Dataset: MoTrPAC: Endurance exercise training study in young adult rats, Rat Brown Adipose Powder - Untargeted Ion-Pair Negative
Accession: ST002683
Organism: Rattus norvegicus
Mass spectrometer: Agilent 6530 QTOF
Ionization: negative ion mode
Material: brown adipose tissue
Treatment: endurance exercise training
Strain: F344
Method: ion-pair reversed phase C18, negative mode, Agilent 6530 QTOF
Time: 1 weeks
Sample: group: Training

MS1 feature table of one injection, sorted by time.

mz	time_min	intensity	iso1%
636.934	6.76	2.4e3	-
938.964	6.76	2.3e3	-
472.905	6.76	2.2e3	-
640.915	6.76	2.1e3	-
341.006	6.78	5.5e3	-
1119.003	6.78	4.0e3	29
570.283	6.78	2.8e3	-
447.007	6.78	2.7e3	-
226.927	6.78	2.6e3	-
766.949	6.78	2.1e3	-
594.935	6.78	2.1e3	-
502.990	6.79	6.6e3	19
178.885	6.79	3.5e3	-
580.982	6.79	3.4e3	-
768.961	6.79	2.7e3	-
379.038	6.81	7.9e3	-
395.005	6.81	7.1e3	-
506.998	6.81	7.1e3	-
524.971	6.81	4.5e3	-
679.010	6.81	3.8e3	-
477.009	6.81	3.0e3	-
482.103	6.81	2.9e3	-
263.008	6.83	1.0e4	-
367.053	6.83	9.2e3	-
373.024	6.83	8.8e3	-
261.029	6.83	7.1e3	-
332.970	6.83	6.2e3	-
218.982	6.83	5.6e3	-
457.003	6.83	5.4e3	-
387.058	6.83	4.3e3	-
352.956	6.83	4.3e3	-
185.044	6.83	4.3e3	-
265.004	6.83	4.1e3	-
313.004	6.83	3.5e3	-
425.028	6.83	2.5e3	-
454.088	6.84	1.1e4	-
516.039	6.84	1.0e4	-
305.055	6.84	8.6e3	-
866.080	6.84	6.3e3	-
694.067	6.84	5.6e3	-
792.043	6.84	3.8e3	-
1039.099	6.84	3.7e3	-
300.985	6.84	2.5e3	-
523.057	6.84	2.5e3	-
318.076	6.84	2.2e3	-
220.977	6.84	2.2e3	-
598.047	6.88	6.2e3	23
927.114	6.88	5.7e3	33
845.102	6.88	5.2e3	-
674.090	6.88	4.8e3	58
534.010	6.88	4.1e3	-
530.077	6.88	4.0e3	-
995.135	6.88	3.1e3	-
189.041	6.88	3.1e3	-
580.121	6.88	3.0e3	-
921.098	6.88	2.2e3	-
1115.093	6.88	2.1e3	-
1002.153	6.89	9.4e3	49
143.046	6.89	7.8e3	-
254.078	6.89	6.8e3	-
1152.186	6.89	6.8e3	52
1158.200	6.89	6.1e3	48
942.226	6.89	6.1e3	-
1174.166	6.89	4.8e3	-
1130.201	6.89	4.1e3	51
1170.160	6.89	4.1e3	41
228.099	6.89	3.9e3	-
666.073	6.89	3.9e3	-
841.093	6.89	3.6e3	-
741.040	6.89	3.4e3	-
210.088	6.89	3.2e3	-
739.045	6.89	3.2e3	-
180.843	6.89	3.2e3	-
667.080	6.89	3.1e3	-
404.006	6.89	3.1e3	-
566.105	6.89	2.9e3	-
905.131	6.89	2.8e3	-
358.990	6.89	2.8e3	-
902.125	6.89	2.7e3	-
801.128	6.89	2.4e3	-
863.075	6.89	2.3e3	-
1059.178	6.91	1.1e4	43
1062.182	6.91	1.1e4	41
998.145	6.91	9.6e3	52
957.970	6.91	7.5e3	-
691.062	6.91	7.1e3	30
288.066	6.91	7.1e3	-
749.084	6.91	6.5e3	38
966.001	6.91	6.4e3	-
936.198	6.91	5.6e3	31
128.035	6.91	5.5e3	-
498.102	6.91	4.8e3	-
1084.164	6.91	4.4e3	46
1100.130	6.91	4.0e3	43
1020.127	6.91	3.7e3	-
735.113	6.91	3.3e3	-
1018.124	6.91	2.8e3	49
1075.146	6.91	2.6e3	-
1118.105	6.91	2.4e3	-
1096.120	6.91	2.3e3	-
986.189	6.93	9.8e3	47
338.066	6.93	8.8e3	16
755.100	6.93	8.4e3	32
679.106	6.93	7.7e3	31
495.083	6.93	7.6e3	-
427.984	6.93	7.2e3	-
629.114	6.93	6.0e3	29
1078.151	6.93	5.5e3	48
383.979	6.93	5.5e3	20
191.020	6.93	4.5e3	-
667.130	6.93	4.4e3	-
344.030	6.93	4.2e3	-
771.066	6.93	3.8e3	-
1024.134	6.93	3.5e3	-
1081.155	6.93	3.4e3	56
851.118	6.93	3.3e3	-
1097.125	6.93	3.0e3	80
777.081	6.93	2.9e3	-
620.027	6.93	2.9e3	-
1196.148	6.93	2.7e3	-
1008.170	6.93	2.6e3	-
433.958	6.93	2.6e3	-
508.099	6.93	2.6e3	-
1180.179	6.93	2.4e3	-
853.083	6.93	2.3e3	-
448.017	6.94	7.2e3	-
508.028	6.94	6.4e3	-
432.044	6.94	5.6e3	-
752.094	6.94	5.3e3	35
442.001	6.94	4.7e3	-
867.085	6.94	4.2e3	-
498.056	6.94	3.8e3	-
695.073	6.94	3.4e3	-
1122.111	6.94	2.8e3	-
949.093	6.94	2.7e3	-
524.007	6.94	2.5e3	-
418.068	6.94	2.4e3	-
328.997	6.94	2.3e3	-
965.062	6.94	2.3e3	-
924.108	6.94	2.3e3	-
465.983	6.94	2.2e3	-
774.077	6.94	2.2e3	-
793.048	6.94	2.1e3	-
562.032	6.94	2.1e3	-
462.033	6.96	6.6e3	-
413.036	6.96	6.4e3	-
538.022	6.96	4.2e3	-
456.018	6.96	4.0e3	-
590.029	6.96	2.6e3	-
514.042	6.96	2.5e3	-
596.222	6.96	2.3e3	-
354.061	6.96	2.1e3	-
469.996	6.96	2.1e3	-
288.120	6.98	7.0e3	-
382.050	6.98	2.9e3	-
301.967	6.98	2.9e3	-
366.021	6.98	2.5e3	-
308.928	6.98	2.5e3	-
399.976	6.98	2.4e3	-
198.919	6.98	2.2e3	-
310.102	6.98	2.2e3	-
301.970	6.99	3.3e3	-
110.986	6.99	2.8e3	-
304.981	6.99	2.4e3	-
390.933	6.99	2.3e3	-
117.929	6.99	2.1e3	-
290.960	7.01	5.1e3	-
432.980	7.01	4.7e3	-
372.960	7.01	3.9e3	-
99.926	7.01	3.2e3	-
255.984	7.01	3.2e3	-
484.963	7.01	2.0e3	-
350.978	7.03	5.4e3	-
358.946	7.03	5.3e3	-
356.993	7.03	3.6e3	-
296.974	7.03	2.8e3	-
540.973	7.03	2.5e3	-
454.961	7.03	2.4e3	-
115.921	7.04	4.7e3	-
368.153	7.04	3.0e3	-
460.973	7.04	2.2e3	-
364.960	7.04	2.2e3	-
237.950	7.04	2.1e3	-
236.947	7.04	2.1e3	-
132.924	7.06	6.5e3	-
229.012	7.06	4.6e3	-
416.980	7.06	4.0e3	-
392.965	7.06	3.3e3	-
318.972	7.06	2.7e3	-
498.983	7.08	6.3e3	-
374.992	7.08	5.7e3	-
100.934	7.08	3.5e3	-
514.983	7.08	3.3e3	-
434.950	7.08	3.0e3	-
176.988	7.08	2.9e3	-
313.989	7.08	2.8e3	-
401.022	7.08	2.8e3	-
469.028	7.08	2.6e3	-
311.015	7.08	2.5e3	-
340.996	7.09	9.3e3	-
